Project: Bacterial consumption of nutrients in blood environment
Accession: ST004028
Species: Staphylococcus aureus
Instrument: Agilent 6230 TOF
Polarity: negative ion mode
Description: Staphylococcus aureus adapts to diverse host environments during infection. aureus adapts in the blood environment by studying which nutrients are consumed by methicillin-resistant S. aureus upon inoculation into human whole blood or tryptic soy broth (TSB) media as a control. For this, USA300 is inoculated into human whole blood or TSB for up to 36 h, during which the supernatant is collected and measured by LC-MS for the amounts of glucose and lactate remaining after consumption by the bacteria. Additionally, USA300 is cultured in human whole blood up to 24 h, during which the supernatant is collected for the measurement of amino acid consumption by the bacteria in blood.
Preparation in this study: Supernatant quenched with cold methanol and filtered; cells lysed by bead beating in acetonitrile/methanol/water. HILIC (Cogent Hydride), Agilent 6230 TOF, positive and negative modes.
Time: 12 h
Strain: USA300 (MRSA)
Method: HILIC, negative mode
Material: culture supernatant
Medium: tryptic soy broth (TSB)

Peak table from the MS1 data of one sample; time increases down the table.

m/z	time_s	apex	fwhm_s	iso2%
1022.799	1143	5.5e3	9	-
239.828	1145	1.1e4	31	-
222.876	1145	6.2e3	13	-
333.079	1145	5.8e3	233	-
111.865	1150	8.1e3	18	-
1022.793	1156	5.6e3	14	-
212.928	1157	5.8e3	82	-
222.875	1158	5.5e3	29	-
1021.625	1159	8.1e3	16	-
489.016	1160	5.5e3	19	-
296.903	1166	8.6e3	20	-
298.899	1172	5.4e3	19	-
212.932	1175	5.4e3	9	-
90.143	1181	1.0e4	12	-
240.950	1181	5.2e3	10	-
1022.788	1184	5.5e3	8	-
289.947	1187	5.6e3	69	-
212.842	1188	6.9e3	51	-
212.930	1188	5.1e3	9	-
90.137	1191	1.1e4	6	-
366.919	1192	6.5e3	84	-
90.142	1198	1.0e4	5	-
289.947	1207	5.3e3	29	-
289.945	1208	5.2e3	20	-
280.830	1209	5.9e3	38	-
154.887	1210	8.1e3	63	-
296.905	1210	7.5e3	74	-
222.872	1211	5.5e3	14	-
1021.642	1215	7.8e3	6	-
298.896	1219	5.2e3	42	-
1038.001	1221	6.7e3	26	-
90.137	1225	1.1e4	7	-
154.887	1229	7.9e3	22	-
235.032	1230	5.4e3	160	-
489.014	1232	5.5e3	34	-
222.873	1237	5.4e3	17	-
154.888	1240	7.3e3	8	-
365.034	1241	5.3e3	13	-
1037.997	1243	5.5e3	7	-
296.901	1247	7.8e3	11	-
